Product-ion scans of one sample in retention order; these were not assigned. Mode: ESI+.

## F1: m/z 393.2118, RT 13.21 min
376.260 100
201.126 64
191.146 48
95.050 45
297.172 40
219.138 39
119.086 26
133.100 25
377.264 20
175.148 20
237.143 17
251.167 16
298.176 14
209.157 14
255.169 12
176.150 10
220.140 10
192.146 9

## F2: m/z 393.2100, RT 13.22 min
376.261 100
191.144 99
95.051 63
219.136 57
201.129 55
297.173 53
133.102 48
175.146 36
119.087 32
255.164 32
377.261 21
209.150 20
220.141 20
202.131 17
251.167 17
113.096 17
173.134 17
192.146 16

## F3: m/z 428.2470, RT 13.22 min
201.127 100
297.176 91
113.097 73
95.049 70
191.143 57
219.138 53
175.144 38
315.193 36
269.189 32
237.150 32
255.155 28
375.216 28
333.204 25
192.149 24
177.128 24
133.099 19
193.157 17
119.086 17

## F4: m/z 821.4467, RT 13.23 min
375.217 100
297.171 63
393.227 58
376.221 40
333.204 35
357.202 29
309.169 22
315.195 21
113.097 19
298.184 16
394.227 16
323.183 15
201.126 15
175.147 13
411.231 10
203.140 9
358.205 8
251.174 8

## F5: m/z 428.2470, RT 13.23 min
201.129 100
297.177 67
95.050 56
113.096 55
375.217 44
191.144 40
175.149 35
315.197 33
237.147 32
219.141 29
333.204 22
202.132 21
95.083 19
119.085 17
269.194 17
231.139 17
203.146 16
133.102 15

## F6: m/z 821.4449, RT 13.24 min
375.216 100
297.178 54
393.229 49
376.219 37
315.197 26
333.208 25
113.097 23
309.172 20
394.229 18
175.148 14
323.185 11
357.201 11
237.160 9
201.129 9
334.209 8
316.198 8
298.187 8
357.243 8

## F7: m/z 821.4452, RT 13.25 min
375.216 100
297.176 51
393.231 45
376.216 28
309.171 27
315.193 27
113.097 26
333.207 25
357.207 15
394.231 11
298.176 10
175.146 10
251.160 7
245.168 7
205.160 7
310.178 6
411.236 6
323.192 6

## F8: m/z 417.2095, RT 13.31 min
163.038 100
109.101 19
164.040 12
219.176 9
237.204 6
121.107 5
145.026 4
201.164 4
307.736 3
163.105 3
219.250 3

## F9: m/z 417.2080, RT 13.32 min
163.040 100
109.103 17
219.174 12
164.044 9
201.155 8
127.115 5
163.102 4
287.129 4
147.038 3
237.186 3
151.130 3
111.079 3
125.097 2

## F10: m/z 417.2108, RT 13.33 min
163.039 100
109.102 24
164.042 19
219.171 7
237.184 6
147.046 5
201.174 4
111.090 3
65.036 3
165.052 3
79.047 3

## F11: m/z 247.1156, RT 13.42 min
83.049 100
151.076 20
95.012 19
133.073 6
91.056 5
84.053 5
105.067 4
81.068 4

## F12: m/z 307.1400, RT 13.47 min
163.038 100
164.043 15
145.028 11
135.044 7
117.042 4
109.102 3
276.211 3
79.050 3
89.046 3

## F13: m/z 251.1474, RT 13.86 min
95.012 100
83.048 18
151.075 15
96.013 10
81.070 5

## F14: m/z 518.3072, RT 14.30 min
184.076 100
104.106 75
86.096 11
105.071 7
500.319 7
95.082 6
400.303 6
268.823 5

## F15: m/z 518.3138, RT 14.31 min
184.074 100
104.108 71
258.109 8
86.095 6
185.080 5
500.346 5
80.074 5
105.108 4

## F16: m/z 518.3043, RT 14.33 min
184.074 100
104.107 94
185.080 13
500.320 8
258.136 7
83.049 6
86.097 6
501.316 5
105.109 5
378.715 4

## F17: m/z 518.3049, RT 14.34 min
184.074 100
104.107 60
86.096 8
185.070 7
500.306 7
83.049 5
476.385 3

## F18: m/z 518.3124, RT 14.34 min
184.074 100
104.108 90
258.109 8
500.328 8
105.115 6
185.075 6
83.050 5
111.116 5
390.059 4
127.036 4
86.098 3

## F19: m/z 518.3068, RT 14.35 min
184.074 100
104.107 83
185.068 10
105.113 7
500.326 6
86.094 5
258.108 4
213.128 4
336.247 3

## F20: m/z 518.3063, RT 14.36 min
184.075 100
104.106 72
86.097 6
185.079 5
184.153 5
500.367 4
335.249 4
221.192 3
124.997 3
83.048 3
500.321 3
169.153 3

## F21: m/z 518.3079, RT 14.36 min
184.073 100
104.108 69
500.293 9
185.074 6
86.098 5
105.110 5
258.119 5
501.332 5
94.083 4
335.259 4
95.089 4
294.893 3

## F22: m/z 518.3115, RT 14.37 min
184.074 100
104.107 91
185.077 9
86.096 9
105.109 8
501.316 6
500.313 6
177.053 5
401.259 5
258.104 4
60.079 4
163.036 4
133.063 4
121.021 3

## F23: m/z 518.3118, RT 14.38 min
184.073 100
104.107 96
86.095 11
500.311 10
258.118 8
105.112 7
501.329 6
83.047 5
394.078 4
185.079 4
329.074 4
71.068 4
163.040 3

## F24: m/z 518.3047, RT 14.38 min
184.074 100
104.107 65
185.075 7
500.312 6
105.113 5
104.027 4
501.321 4
335.251 4
183.069 3
404.404 3
86.105 3
500.417 3

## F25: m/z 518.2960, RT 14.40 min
184.075 100
104.107 69
86.094 8
185.079 7
124.999 6
500.315 6
83.049 6
258.106 4

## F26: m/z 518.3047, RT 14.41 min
184.075 100
104.107 62
500.300 8
258.111 6
105.111 6
86.093 5
83.047 4
185.075 4
124.996 4
166.059 4
137.170 3
501.328 3

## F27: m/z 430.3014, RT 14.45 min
119.084 100
105.069 51
203.178 30
291.233 21
133.102 20
109.097 16
147.118 13
127.112 12
69.068 12
161.132 12
120.090 9
95.087 8
107.082 8
204.186 7
309.251 6
177.053 6
121.103 6
81.071 6

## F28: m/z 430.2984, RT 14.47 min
119.086 100
105.070 59
203.180 37
147.115 24
133.101 23
127.116 17
109.103 14
291.232 13
107.082 12
120.090 11
81.069 8
106.071 7
204.183 7
69.074 7
175.152 7
292.238 6
309.242 6
91.053 6

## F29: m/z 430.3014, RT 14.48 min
119.086 100
105.071 39
203.180 27
147.117 22
291.232 16
133.103 15
109.103 12
161.133 10
175.144 9
120.089 8
121.101 8
111.119 8
93.067 6
106.074 6
204.187 6
292.227 5
69.070 5
127.120 5

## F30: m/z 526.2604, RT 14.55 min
83.048 100
330.138 32
166.087 25
163.038 24
410.189 18
328.150 17
181.049 16
309.148 11
245.118 11
190.100 10
331.152 10
164.108 10
181.124 10
283.147 10
508.272 9
429.244 9
105.069 8
411.198 8

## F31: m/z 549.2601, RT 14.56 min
163.040 100
181.051 53
119.086 43
105.071 21
203.181 18
549.265 14
164.042 13
81.069 9
133.101 8
95.085 8
120.092 8
182.050 7
161.131 6
147.116 5
204.183 5
383.233 5
145.024 4
135.044 4

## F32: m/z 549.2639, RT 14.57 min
163.039 100
181.050 74
119.086 31
203.179 23
164.041 18
105.071 17
549.263 16
182.048 8
133.104 7
147.113 6
383.221 6
109.102 6
175.150 6
384.213 5
95.083 4
135.040 4
81.067 4
355.273 4

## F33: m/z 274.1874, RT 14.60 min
81.069 100
95.085 87
137.132 66
67.053 11
138.132 8
82.071 7
105.067 5
79.052 5
69.073 4

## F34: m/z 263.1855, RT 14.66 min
119.086 100
105.071 78
121.102 28
93.071 21
120.089 21
81.070 18
147.118 17
107.086 16
91.055 15
79.054 11
109.099 10
117.069 8
161.137 7
106.075 7
133.096 6
95.084 6
69.070 6
134.108 6

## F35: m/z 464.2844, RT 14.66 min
119.086 100
105.071 30
263.200 19
203.181 14
120.091 13
133.104 12
147.116 8
175.164 7
264.204 7
111.117 6
106.072 6
69.068 5
161.132 5
110.098 4
109.097 4
107.049 4
81.071 4
83.049 3

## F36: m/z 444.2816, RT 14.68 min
119.085 100
105.069 36
203.177 16
263.204 16
161.133 13
147.118 12
109.101 11
120.091 9
133.104 9
175.149 8
69.066 7
148.119 7
95.086 6
129.055 5
93.071 5
69.032 5
204.183 5
121.103 5

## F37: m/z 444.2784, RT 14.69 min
119.086 100
105.070 55
263.201 33
203.178 23
133.104 16
147.115 15
147.064 13
109.101 11
120.090 9
69.035 8
129.056 8
175.147 8
161.130 8
95.084 7
264.202 6
93.071 6
107.085 6
121.112 6

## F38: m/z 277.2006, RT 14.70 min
93.070 100
79.053 62
107.089 43
121.102 37
67.054 32
81.070 29
91.053 24
135.116 23
105.073 18
133.103 13
95.086 13
83.085 10
109.102 9
121.134 9
94.075 8
77.038 8
69.069 7
108.089 7

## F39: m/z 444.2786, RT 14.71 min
119.086 100
105.070 54
263.201 27
147.116 19
203.182 19
133.099 16
147.064 8
109.102 8
69.071 8
120.088 8
129.054 8
161.133 6
264.204 6
81.071 6
69.033 5
175.144 5
87.042 5
121.101 4

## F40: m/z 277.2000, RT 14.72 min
93.070 100
79.054 57
107.085 31
121.100 30
135.117 27
95.086 17
81.072 17
91.056 15
67.053 13
119.086 11
69.070 10
109.105 10
133.100 10
77.038 8
149.134 6
83.084 6
94.075 6
105.070 6

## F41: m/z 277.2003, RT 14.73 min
93.070 100
79.055 54
107.086 42
91.053 32
95.086 31
81.070 30
67.055 30
121.102 29
135.117 27
77.040 13
105.072 11
69.068 10
94.072 9
119.083 9
133.102 8
149.128 8
147.109 8
131.083 6

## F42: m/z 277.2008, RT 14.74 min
93.070 100
79.053 85
107.084 53
121.103 38
81.069 35
91.055 28
95.086 26
135.117 24
67.052 20
105.069 15
109.099 15
119.084 14
133.101 12
108.089 11
77.038 10
83.084 7
136.121 7
96.092 7

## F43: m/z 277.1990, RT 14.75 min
93.071 100
79.055 38
107.086 34
121.101 32
135.115 26
67.054 24
95.084 16
81.070 16
105.071 14
91.053 13
94.076 10
77.040 10
133.104 9
119.086 8
109.106 7
69.070 7
149.134 7
80.056 4

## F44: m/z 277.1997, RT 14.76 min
93.070 100
79.054 63
107.086 36
121.102 35
81.069 22
135.117 22
91.055 19
67.055 17
95.087 15
69.068 10
109.101 9
77.039 9
94.073 8
105.072 8
119.089 7
83.086 6
149.132 5
133.102 5

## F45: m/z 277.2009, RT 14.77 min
93.069 100
79.053 71
107.086 41
121.103 40
135.118 33
81.069 32
95.087 17
105.069 17
91.056 17
109.100 15
67.054 14
69.072 12
94.077 10
77.038 10
119.082 8
133.105 6
83.082 5
123.080 5

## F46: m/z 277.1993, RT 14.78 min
93.070 100
79.054 66
107.085 37
81.071 35
121.102 32
91.055 29
135.114 23
95.086 21
67.053 19
105.070 17
69.070 17
77.038 13
149.133 11
133.099 11
109.100 10
83.087 8
80.058 7
82.072 5

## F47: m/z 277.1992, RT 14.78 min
93.071 100
79.054 65
107.086 37
81.069 33
121.102 29
95.086 25
91.053 20
135.120 17
67.055 15
69.070 10
119.086 10
105.070 9
94.073 8
133.100 7
108.089 7
149.131 7
77.038 7
83.087 7

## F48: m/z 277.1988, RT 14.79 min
93.070 100
79.053 86
107.085 59
81.070 41
121.101 38
91.054 31
135.118 30
95.088 28
67.054 26
77.037 12
119.086 12
105.070 11
69.071 11
109.100 10
133.098 10
96.085 8
94.071 8
73.064 7

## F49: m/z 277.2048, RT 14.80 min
93.071 100
79.055 49
107.087 38
135.118 28
121.101 25
81.071 18
91.056 16
105.072 15
95.086 13
119.083 13
69.069 10
67.054 9
77.041 9
109.102 9
149.129 8
133.101 7
83.087 6
97.108 6

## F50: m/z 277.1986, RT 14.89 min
93.069 100
79.054 73
107.085 54
81.069 37
91.054 31
95.086 27
121.101 26
67.055 20
135.117 16
149.131 15
105.071 11
77.038 11
94.073 11
109.099 10
133.104 9
80.060 9
69.072 8
122.097 6

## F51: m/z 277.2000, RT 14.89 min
93.070 100
79.053 69
107.085 35
121.102 33
91.055 31
81.070 29
95.084 23
135.118 19
67.052 17
133.102 14
77.041 8
82.074 8
69.070 7
109.104 7
105.072 7
80.057 6
175.150 6
96.088 6

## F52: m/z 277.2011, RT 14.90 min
93.070 100
79.055 63
107.085 41
121.101 41
81.069 30
67.053 28
91.053 27
135.120 23
105.070 17
77.042 16
109.099 15
95.086 13
149.129 13
122.106 13
119.083 12
69.070 9
133.103 7
147.134 6

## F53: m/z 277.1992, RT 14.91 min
93.070 100
79.054 50
107.086 34
81.070 32
135.116 25
91.055 24
121.103 24
95.087 15
77.040 15
133.101 13
69.070 11
94.071 11
105.073 10
67.054 10
149.131 9
83.085 8
136.125 7
109.106 7

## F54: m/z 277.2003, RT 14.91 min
93.070 100
79.054 62
107.085 57
81.069 35
121.101 32
135.118 29
91.056 24
67.053 19
95.086 17
69.069 16
94.074 15
105.071 14
77.040 14
109.102 12
163.145 7
149.132 7
119.086 6
80.058 5

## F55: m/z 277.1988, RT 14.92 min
93.070 100
79.054 64
107.086 40
121.103 28
135.119 23
81.068 23
95.085 22
91.056 17
67.054 14
77.038 14
105.069 11
69.070 10
133.102 10
119.085 10
149.136 8
109.103 8
83.085 7
94.076 7

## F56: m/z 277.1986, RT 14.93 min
93.070 100
79.055 69
107.087 37
81.070 31
135.115 30
121.101 28
91.055 27
95.087 19
67.054 16
77.037 14
105.071 10
109.103 10
119.085 9
133.103 6
149.135 5
123.117 5
92.055 5
122.109 4

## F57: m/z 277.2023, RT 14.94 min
93.070 100
79.054 63
91.054 31
107.086 30
121.101 28
135.119 26
81.070 25
67.053 21
77.038 19
95.087 13
119.086 12
105.070 11
69.070 8
94.073 8
123.118 8
109.101 7
133.106 5
83.084 4

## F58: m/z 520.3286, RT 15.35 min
184.077 100
104.107 52
185.075 10
86.094 10
185.105 8
502.315 7
184.185 7
151.106 6

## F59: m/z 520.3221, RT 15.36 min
184.076 100
104.106 46
86.097 17
502.341 11
185.081 7
105.110 7
203.172 7
258.118 7
443.332 5

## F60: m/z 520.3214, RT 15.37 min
184.075 100
104.106 62
502.334 7
185.071 7
86.097 5
126.028 5

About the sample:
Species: Eremophila fallax
Mass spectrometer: micrOTOF-Q II
Preparation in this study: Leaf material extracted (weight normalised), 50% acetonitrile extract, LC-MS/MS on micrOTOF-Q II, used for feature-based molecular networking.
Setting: eremean
Phylogenetic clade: ag
Material: leaf extract
Dataset: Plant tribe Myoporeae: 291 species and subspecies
